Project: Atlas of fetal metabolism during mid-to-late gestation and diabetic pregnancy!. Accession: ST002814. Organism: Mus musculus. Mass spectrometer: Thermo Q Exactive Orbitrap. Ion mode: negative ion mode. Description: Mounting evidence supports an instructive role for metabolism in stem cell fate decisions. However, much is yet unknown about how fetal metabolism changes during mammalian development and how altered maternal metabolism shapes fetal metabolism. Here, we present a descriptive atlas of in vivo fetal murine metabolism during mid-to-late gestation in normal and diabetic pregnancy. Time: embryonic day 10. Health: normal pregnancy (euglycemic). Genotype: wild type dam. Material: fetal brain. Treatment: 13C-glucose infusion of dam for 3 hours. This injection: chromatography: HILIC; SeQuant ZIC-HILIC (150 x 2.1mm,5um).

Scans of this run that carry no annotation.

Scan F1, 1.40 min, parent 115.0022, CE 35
peaks = [(71.012, 100), (71.049, 15), (115.002, 9), (68.994, 4), (51.896, 4)]

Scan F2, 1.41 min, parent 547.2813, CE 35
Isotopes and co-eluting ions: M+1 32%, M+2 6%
peaks = [(485.281, 100), (53.921, 5)]

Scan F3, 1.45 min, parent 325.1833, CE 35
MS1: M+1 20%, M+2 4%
peaks = [(325.184, 100), (183.011, 8)]

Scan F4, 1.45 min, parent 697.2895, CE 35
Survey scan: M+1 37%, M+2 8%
peaks = [(60.992, 100), (297.125, 4), (78.958, 3), (367.167, 3)]

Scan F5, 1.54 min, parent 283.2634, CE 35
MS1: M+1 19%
peaks = [(283.263, 100), (283.200, 1), (283.147, 1), (283.330, 1)]

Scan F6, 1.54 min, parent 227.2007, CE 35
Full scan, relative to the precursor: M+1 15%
peaks = [(227.201, 100), (227.111, 1), (227.239, 1), (227.164, 1), (227.277, 1)]

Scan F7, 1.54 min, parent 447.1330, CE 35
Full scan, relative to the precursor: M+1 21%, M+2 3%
peaks = [(447.133, 100), (78.958, 5), (148.999, 3), (225.007, 3), (179.010, 1), (417.122, 1), (205.159, 1), (158.924, 1), (208.975, 1)]

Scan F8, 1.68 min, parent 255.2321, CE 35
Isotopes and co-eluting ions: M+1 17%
peaks = [(255.232, 100), (255.124, 1)]

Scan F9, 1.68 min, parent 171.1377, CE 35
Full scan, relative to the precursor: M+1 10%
peaks = [(171.138, 100), (96.959, 1)]

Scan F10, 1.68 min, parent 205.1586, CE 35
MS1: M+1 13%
peaks = [(205.159, 100), (205.240, 1), (205.190, 1), (205.088, 1), (205.118, 1)]

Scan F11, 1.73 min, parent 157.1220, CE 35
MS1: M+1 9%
peaks = [(157.122, 100), (157.071, 2), (157.168, 1), (157.180, 1), (157.099, 1), (157.087, 1)]

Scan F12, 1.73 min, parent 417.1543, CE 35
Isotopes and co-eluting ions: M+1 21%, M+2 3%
peaks = [(135.044, 100), (59.012, 2), (91.054, 2)]

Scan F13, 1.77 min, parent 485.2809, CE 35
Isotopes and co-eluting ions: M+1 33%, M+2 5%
peaks = [(485.281, 100), (53.921, 5), (53.919, 1), (469.250, 1)]

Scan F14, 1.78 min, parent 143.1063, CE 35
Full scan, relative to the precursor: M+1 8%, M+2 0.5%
peaks = [(143.106, 100), (143.151, 2), (143.067, 1), (143.055, 1), (143.128, 1)]

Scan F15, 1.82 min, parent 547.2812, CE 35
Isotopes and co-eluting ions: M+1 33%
peaks = [(485.281, 100), (53.921, 5)]

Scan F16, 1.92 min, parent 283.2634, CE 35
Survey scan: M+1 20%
peaks = [(283.263, 100), (283.329, 1), (283.212, 1), (283.126, 1)]

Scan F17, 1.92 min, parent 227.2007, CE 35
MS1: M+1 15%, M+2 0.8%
peaks = [(227.201, 100), (209.165, 2)]

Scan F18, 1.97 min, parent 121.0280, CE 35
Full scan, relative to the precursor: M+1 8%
peaks = [(121.028, 100), (93.033, 16), (108.020, 2), (71.012, 2)]

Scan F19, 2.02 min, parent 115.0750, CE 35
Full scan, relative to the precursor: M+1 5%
peaks = [(115.075, 100), (71.012, 6), (52.756, 2), (53.504, 2)]

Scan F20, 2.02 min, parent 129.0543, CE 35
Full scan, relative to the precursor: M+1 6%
peaks = [(58.992, 100), (68.994, 81), (129.054, 77), (85.028, 18), (54.961, 8)]

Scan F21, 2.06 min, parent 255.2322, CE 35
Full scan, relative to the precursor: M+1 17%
peaks = [(255.232, 100), (255.126, 1), (255.176, 1)]

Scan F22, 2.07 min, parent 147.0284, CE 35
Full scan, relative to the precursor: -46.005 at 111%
peaks = [(147.028, 100), (87.007, 65), (85.028, 55), (68.994, 23)]

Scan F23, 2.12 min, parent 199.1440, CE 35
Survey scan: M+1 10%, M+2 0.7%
peaks = [(181.133, 100), (128.995, 17), (135.044, 7), (68.994, 4), (58.992, 4), (182.137, 3), (146.986, 2), (199.145, 2)]

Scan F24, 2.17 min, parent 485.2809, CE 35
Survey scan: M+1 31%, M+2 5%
peaks = [(485.281, 100), (53.922, 5), (53.919, 1)]

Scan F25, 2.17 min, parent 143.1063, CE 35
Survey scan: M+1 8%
peaks = [(143.106, 100), (99.080, 1), (125.059, 1), (99.044, 1), (97.065, 1), (99.924, 1)]

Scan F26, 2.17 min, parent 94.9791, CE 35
peaks = [(76.969, 100), (94.979, 75)]

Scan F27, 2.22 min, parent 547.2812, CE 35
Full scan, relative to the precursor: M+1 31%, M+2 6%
peaks = [(485.281, 100), (53.921, 5)]

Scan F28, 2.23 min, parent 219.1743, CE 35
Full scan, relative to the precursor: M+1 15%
peaks = [(219.175, 100), (219.091, 1), (219.139, 1), (219.220, 1), (219.272, 1), (219.116, 1)]

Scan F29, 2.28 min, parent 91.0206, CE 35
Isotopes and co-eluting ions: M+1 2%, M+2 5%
peaks = [(74.989, 100), (91.021, 31), (75.961, 13), (59.966, 2)]

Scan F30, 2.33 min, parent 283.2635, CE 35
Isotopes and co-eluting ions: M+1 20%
peaks = [(283.263, 100), (283.141, 1), (283.213, 1), (283.330, 1)]

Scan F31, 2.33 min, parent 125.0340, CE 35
peaks = [(125.034, 100), (81.033, 36), (93.914, 23), (65.951, 19), (50.016, 18)]

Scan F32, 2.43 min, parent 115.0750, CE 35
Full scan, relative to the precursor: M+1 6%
peaks = [(115.075, 100), (71.012, 22), (71.049, 3), (68.994, 2), (59.012, 2), (98.024, 1)]

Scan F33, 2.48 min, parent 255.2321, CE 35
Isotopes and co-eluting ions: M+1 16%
peaks = [(255.232, 100), (255.127, 1), (255.177, 1), (255.184, 1)]

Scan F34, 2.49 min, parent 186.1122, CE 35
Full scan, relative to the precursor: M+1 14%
peaks = [(125.096, 100), (186.112, 93), (115.960, 8), (97.064, 7), (143.070, 6), (142.122, 5), (125.059, 5), (143.107, 4), (126.099, 4), (114.957, 3), (167.797, 3), (73.028, 3), (59.012, 3), (123.080, 3), (168.102, 3), (51.899, 2)]

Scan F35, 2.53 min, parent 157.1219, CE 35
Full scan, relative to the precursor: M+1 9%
peaks = [(157.122, 100), (113.060, 15), (90.970, 12), (139.075, 5), (113.096, 3), (116.070, 3), (95.049, 3), (99.043, 3), (57.033, 2), (59.012, 2), (97.064, 2), (113.024, 2), (68.945, 2)]

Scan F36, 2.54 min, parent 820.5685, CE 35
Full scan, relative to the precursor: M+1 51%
peaks = [(255.232, 100), (281.248, 86), (124.999, 46), (78.958, 22), (152.995, 10), (179.010, 8), (163.016, 8), (256.236, 4), (253.216, 4), (182.058, 3), (127.075, 3), (257.237, 3), (283.262, 2), (122.984, 2), (134.985, 2), (168.042, 2), (652.486, 2), (71.012, 2)]

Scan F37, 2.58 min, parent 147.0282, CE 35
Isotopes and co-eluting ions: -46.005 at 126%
peaks = [(147.028, 100), (87.044, 56), (85.028, 48), (87.008, 45), (127.101, 40), (69.891, 35), (59.012, 34), (61.987, 30), (53.063, 30)]

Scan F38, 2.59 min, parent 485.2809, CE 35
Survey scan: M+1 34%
peaks = [(485.281, 100), (53.921, 5), (53.919, 1), (469.253, 1)]

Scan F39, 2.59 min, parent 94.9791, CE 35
peaks = [(76.969, 100), (94.979, 74)]

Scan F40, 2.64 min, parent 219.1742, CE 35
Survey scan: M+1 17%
peaks = [(219.174, 100), (130.929, 1)]

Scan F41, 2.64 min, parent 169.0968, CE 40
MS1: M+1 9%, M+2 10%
peaks = [(169.097, 100), (71.012, 16), (125.096, 14), (125.034, 9), (81.033, 7), (65.997, 7), (81.952, 5), (167.068, 5), (66.033, 5), (91.877, 5), (53.979, 4), (52.957, 4)]

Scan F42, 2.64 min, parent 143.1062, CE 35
peaks = [(143.106, 100), (99.044, 5), (99.925, 3), (99.080, 3), (83.049, 3), (125.059, 2), (59.012, 2), (76.990, 2), (74.024, 2), (68.967, 2), (57.034, 2), (64.035, 1)]

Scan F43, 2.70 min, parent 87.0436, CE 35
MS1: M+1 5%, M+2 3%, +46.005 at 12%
peaks = [(87.044, 100), (87.022, 2), (87.007, 2)]

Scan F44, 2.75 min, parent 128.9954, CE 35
peaks = [(99.007, 100), (85.064, 43), (87.044, 41), (59.012, 32), (75.007, 20)]

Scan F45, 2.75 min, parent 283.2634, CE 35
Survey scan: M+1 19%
peaks = [(283.263, 100), (283.140, 1), (283.328, 1), (283.318, 1)]

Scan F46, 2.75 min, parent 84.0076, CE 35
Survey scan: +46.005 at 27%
peaks = [(68.766, 100), (59.780, 87)]

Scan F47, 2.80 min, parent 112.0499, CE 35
peaks = [(112.050, 100), (68.994, 77), (69.033, 14), (51.039, 4), (59.069, 4), (52.901, 4)]

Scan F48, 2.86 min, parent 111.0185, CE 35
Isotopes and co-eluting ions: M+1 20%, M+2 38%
peaks = [(111.019, 100), (67.018, 18), (83.013, 13), (57.981, 9)]

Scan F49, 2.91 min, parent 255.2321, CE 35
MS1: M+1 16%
peaks = [(255.232, 100), (255.131, 1), (255.175, 1), (255.089, 1)]

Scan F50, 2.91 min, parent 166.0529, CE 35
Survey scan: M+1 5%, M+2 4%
peaks = [(81.952, 100), (150.988, 35), (124.075, 10), (125.095, 9), (68.994, 8), (82.959, 8), (96.044, 8), (125.059, 7), (96.959, 7), (157.861, 7), (122.107, 6), (71.012, 6), (82.994, 6)]

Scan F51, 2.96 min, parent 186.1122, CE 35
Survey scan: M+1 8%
peaks = [(125.096, 100), (186.112, 78), (87.044, 31), (97.065, 8), (142.122, 7), (115.960, 5), (143.070, 5), (68.905, 3)]
